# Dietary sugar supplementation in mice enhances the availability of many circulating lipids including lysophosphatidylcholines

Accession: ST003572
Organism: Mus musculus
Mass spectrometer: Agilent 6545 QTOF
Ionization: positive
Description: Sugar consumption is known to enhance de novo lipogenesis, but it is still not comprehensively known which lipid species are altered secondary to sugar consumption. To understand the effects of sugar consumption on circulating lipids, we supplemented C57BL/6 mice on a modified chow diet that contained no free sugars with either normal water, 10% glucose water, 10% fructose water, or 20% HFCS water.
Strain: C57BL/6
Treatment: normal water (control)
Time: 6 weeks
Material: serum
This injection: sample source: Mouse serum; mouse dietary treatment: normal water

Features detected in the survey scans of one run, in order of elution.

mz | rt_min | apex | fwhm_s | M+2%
1290.6 | 7.45 | 4.6e2 | 4 | -
581.2 | 7.45 | 3.8e2 | 5 | -
952.6 | 7.45 | 2.9e2 | 4 | -
710.4 | 7.45 | 1.2e3 | 8 | -
696.4 | 7.46 | 4.9e2 | 7 | -
741.4 | 7.46 | 4.8e2 | 7 | -
672.5 | 7.46 | 4.4e2 | 14 | -
847.5 | 7.46 | 4.2e2 | 4 | -
813.3 | 7.46 | 3.6e2 | 4 | -
257.3 | 7.46 | 3.2e2 | 5 | -
888.5 | 7.46 | 3.1e2 | 4 | -
918.6 | 7.47 | 1.1e3 | 7 | -
892.5 | 7.47 | 3.7e2 | 11 | -
748.8 | 7.49 | 6.6e2 | 3 | -
760.6 | 7.50 | 4.9e2 | 7 | -
616.5 | 7.53 | 3.4e2 | 9 | -
748.8 | 7.54 | 7.4e2 | 3 | -
572.4 | 7.55 | 3.5e2 | 8 | -
504.3 | 7.55 | 9.1e2 | 7 | -
584.5 | 7.55 | 7.3e2 | 18 | -
680.3 | 7.55 | 5.0e2 | 6 | -
628.5 | 7.56 | 4.2e2 | 11 | -
420.3 | 7.57 | 3.6e2 | 6 | -
550.4 | 7.58 | 7.2e2 | 8 | -
354.3 | 7.59 | 5.2e2 | 14 | -
528.9 | 7.60 | 2.9e2 | 3 | -
748.8 | 7.61 | 6.2e2 | 6 | -
484.4 | 7.61 | 3.2e2 | 6 | -
284.3 | 7.61 | 2.8e2 | 2 | -
908.6 | 7.62 | 3.2e2 | 8 | -
660.6 | 7.63 | 3.9e2 | 6 | -
716.6 | 7.64 | 5.1e2 | 7 | -
283.3 | 7.65 | 1.7e3 | 54 | -
257.3 | 7.66 | 5.4e2 | 19 | -
716.4 | 7.66 | 4.5e2 | 85 | -
430.4 | 7.67 | 1.2e3 | 7 | -
748.8 | 7.67 | 8.7e2 | 10 | -
892.5 | 7.67 | 4.1e2 | 9 | -
214.9 | 7.68 | 4.1e2 | 5 | -
441.4 | 7.69 | 3.3e2 | 12 | -
528.4 | 7.69 | 3.0e2 | 5 | -
836.8 | 7.70 | 4.0e2 | 11 | -
456.8 | 7.70 | 3.3e2 | 5 | -
864.5 | 7.70 | 2.8e2 | 4 | -
672.5 | 7.71 | 4.1e2 | 10 | -
616.5 | 7.71 | 3.5e2 | 10 | -
540.4 | 7.72 | 7.6e2 | 6 | -
672.5 | 7.74 | 5.3e2 | 5 | -
820.5 | 7.74 | 2.8e2 | 14 | -
434.8 | 7.78 | 3.0e2 | 4 | -
1012.7 | 7.79 | 3.6e2 | 9 | -
770.5 | 7.80 | 4.0e2 | 3 | -
748.8 | 7.83 | 7.8e2 | 5 | -
756.4 | 7.83 | 6.5e2 | 6 | -
283.3 | 7.84 | 1.3e3 | 2 | -
628.5 | 7.84 | 4.3e2 | 3 | -
496.4 | 7.84 | 7.4e2 | 18 | -
524.4 | 7.84 | 2.8e2 | 4 | -
473.4 | 7.85 | 4.2e2 | 8 | -
540.4 | 7.86 | 7.3e2 | 10 | -
628.5 | 7.86 | 5.0e2 | 5 | -
1100.8 | 7.87 | 2.9e2 | 8 | -
660.7 | 7.89 | 3.6e2 | 16 | -
892.5 | 7.89 | 3.1e2 | 6 | -
572.4 | 7.89 | 2.8e2 | 3 | -
283.3 | 7.89 | 1.6e3 | 6 | -
1166.7 | 7.89 | 3.6e2 | 23 | -
285.2 | 7.90 | 4.8e2 | 6 | -
440.4 | 7.91 | 3.1e2 | 4 | -
672.4 | 7.94 | 3.1e2 | 8 | -
214.9 | 7.94 | 2.9e2 | 14 | -
265.3 | 7.94 | 2.9e2 | 4 | -
660.7 | 7.95 | 3.2e2 | 3 | -
456.8 | 7.97 | 3.0e2 | 7 | -
528.4 | 7.98 | 4.8e2 | 23 | -
416.4 | 7.99 | 4.3e2 | 5 | -
430.4 | 7.99 | 4.1e2 | 5 | -
434.8 | 7.99 | 3.3e2 | 17 | -
836.8 | 7.99 | 3.2e2 | 11 | -
452.4 | 7.99 | 7.3e2 | 17 | -
584.5 | 7.99 | 6.3e2 | 8 | -
610.8 | 8.00 | 3.5e2 | 9 | -
572.4 | 8.00 | 2.9e2 | 4 | -
497.4 | 8.01 | 3.1e2 | 7 | -
528.9 | 8.02 | 3.4e2 | 7 | -
1012.7 | 8.02 | 2.9e2 | 8 | -
748.8 | 8.03 | 8.1e2 | 8 | -
283.3 | 8.04 | 1.7e3 | 10 | -
442.4 | 8.07 | 4.6e2 | 9 | -
212.2 | 8.07 | 3.5e2 | 6 | -
455.5 | 8.08 | 5.4e2 | 8 | -
354.3 | 8.08 | 1.5e3 | 7 | -
336.3 | 8.08 | 1.0e3 | 8 | -
376.3 | 8.11 | 1.1e3 | 8 | -
540.4 | 8.13 | 4.7e2 | 6 | -
792.8 | 8.16 | 7.9e2 | 42 | -
572.4 | 8.16 | 2.8e2 | 3 | -
610.8 | 8.18 | 3.4e2 | 6 | -
660.6 | 8.21 | 3.1e2 | 13 | -
248.2 | 8.22 | 8.8e2 | 6 | -
455.5 | 8.23 | 5.4e2 | 6 | -
298.3 | 8.23 | 4.0e2 | 4 | -
572.4 | 8.23 | 3.7e2 | 3 | -
672.4 | 8.23 | 3.2e2 | 8 | -
441.4 | 8.24 | 9.2e2 | 8 | -
473.4 | 8.24 | 3.0e2 | 5 | -
528.4 | 8.25 | 2.9e2 | 10 | -
716.4 | 8.27 | 4.2e2 | 5 | -
496.4 | 8.29 | 4.2e2 | 7 | -
733.5 | 8.30 | 3.3e2 | 3 | -
616.5 | 8.30 | 3.1e2 | 3 | -
434.8 | 8.31 | 3.5e2 | 8 | -
588.8 | 8.31 | 3.0e2 | 8 | -
214.9 | 8.32 | 3.8e2 | 14 | -
610.8 | 8.33 | 3.9e2 | 8 | -
270.3 | 8.35 | 6.8e2 | 7 | -
412.9 | 8.35 | 4.0e2 | 12 | -
711.5 | 8.37 | 4.8e2 | 5 | -
712.0 | 8.38 | 4.3e2 | 6 | -
1166.7 | 8.39 | 3.6e2 | 15 | -
265.3 | 8.41 | 3.0e2 | 5 | -
632.8 | 8.42 | 3.2e2 | 2 | -
748.8 | 8.42 | 8.4e2 | 29 | -
689.5 | 8.44 | 6.2e2 | 6 | -
484.4 | 8.44 | 3.8e2 | 4 | -
528.4 | 8.44 | 3.2e2 | 6 | -
716.4 | 8.45 | 3.6e2 | 9 | -
452.4 | 8.46 | 4.2e2 | 4 | -
572.4 | 8.47 | 3.2e2 | 5 | -
563.6 | 8.48 | 7.1e2 | 18 | -
690.0 | 8.50 | 4.9e2 | 5 | -
818.6 | 8.52 | 3.5e2 | 3 | -
412.9 | 8.52 | 3.2e2 | 8 | -
808.8 | 8.52 | 2.8e2 | 3 | -
667.5 | 8.53 | 6.3e2 | 8 | -
610.8 | 8.54 | 3.2e2 | 11 | -
668.0 | 8.56 | 6.7e2 | 6 | -
265.3 | 8.56 | 3.1e2 | 5 | -
466.3 | 8.58 | 3.1e2 | 6 | -
528.4 | 8.59 | 3.7e2 | 6 | -
848.5 | 8.60 | 4.1e2 | 48 | -
645.5 | 8.62 | 9.8e2 | 5 | -
716.4 | 8.62 | 3.5e2 | 5 | -
473.4 | 8.63 | 4.5e2 | 19 | -
390.9 | 8.63 | 3.0e2 | 5 | -
646.0 | 8.64 | 7.0e2 | 6 | -
572.4 | 8.64 | 3.0e2 | 9 | -
774.6 | 8.66 | 4.4e2 | 4 | -
398.4 | 8.68 | 5.9e2 | 20 | -
632.8 | 8.68 | 3.5e2 | 6 | -
623.5 | 8.70 | 8.7e2 | 9 | -
748.8 | 8.70 | 6.5e2 | 7 | -
624.0 | 8.71 | 7.6e2 | 6 | -
804.5 | 8.72 | 4.3e2 | 62 | -
864.5 | 8.72 | 3.0e2 | 14 | -
892.5 | 8.73 | 3.5e2 | 27 | -
257.3 | 8.74 | 4.5e2 | 12 | -
1012.7 | 8.74 | 3.4e2 | 14 | -
236.9 | 8.74 | 3.0e2 | 5 | -
468.3 | 8.75 | 3.1e2 | 3 | -
748.8 | 8.76 | 6.6e2 | 2 | -
726.8 | 8.76 | 4.1e2 | 51 | -
601.4 | 8.78 | 8.3e2 | 8 | -
390.9 | 8.79 | 3.1e2 | 5 | -
601.9 | 8.80 | 9.2e2 | 5 | -
572.4 | 8.80 | 3.5e2 | 3 | -
672.4 | 8.80 | 3.3e2 | 7 | -
792.8 | 8.81 | 8.3e2 | 38 | -
892.5 | 8.81 | 4.0e2 | 6 | -
748.8 | 8.82 | 8.1e2 | 15 | -
434.8 | 8.85 | 4.0e2 | 10 | -
214.9 | 8.85 | 3.6e2 | 20 | -
248.2 | 8.86 | 1.3e3 | 8 | -
326.3 | 8.86 | 7.0e2 | 6 | -
579.4 | 8.88 | 1.0e3 | 6 | -
579.9 | 8.89 | 6.1e2 | 8 | -
528.4 | 8.90 | 4.2e2 | 31 | -
424.3 | 8.91 | 5.5e2 | 6 | -
858.7 | 8.91 | 3.1e2 | 3 | -
193.2 | 8.91 | 5.5e2 | 7 | -
456.8 | 8.91 | 3.0e2 | 3 | -
408.3 | 8.92 | 1.9e3 | 6 | 18
175.1 | 8.92 | 6.4e2 | 6 | -
250.2 | 8.92 | 4.6e2 | 5 | -
1122.7 | 8.92 | 3.7e2 | 10 | -
228.2 | 8.93 | 1.5e3 | 7 | -
487.4 | 8.93 | 9.0e2 | 6 | -
211.2 | 8.93 | 4.7e2 | 7 | -
458.4 | 8.93 | 4.5e2 | 5 | -
554.2 | 8.93 | 4.3e2 | 4 | -
610.8 | 8.93 | 3.2e2 | 4 | -
283.3 | 8.94 | 1.8e3 | 101 | -
908.6 | 8.94 | 3.2e2 | 4 | -
484.4 | 8.94 | 3.0e2 | 5 | -
371.1 | 8.95 | 4.0e2 | 5 | -
1012.7 | 8.96 | 3.8e2 | 2 | -
557.4 | 8.97 | 9.2e2 | 6 | -
836.8 | 8.97 | 3.8e2 | 27 | -
572.4 | 8.97 | 3.7e2 | 7 | -
557.9 | 8.99 | 6.9e2 | 6 | -
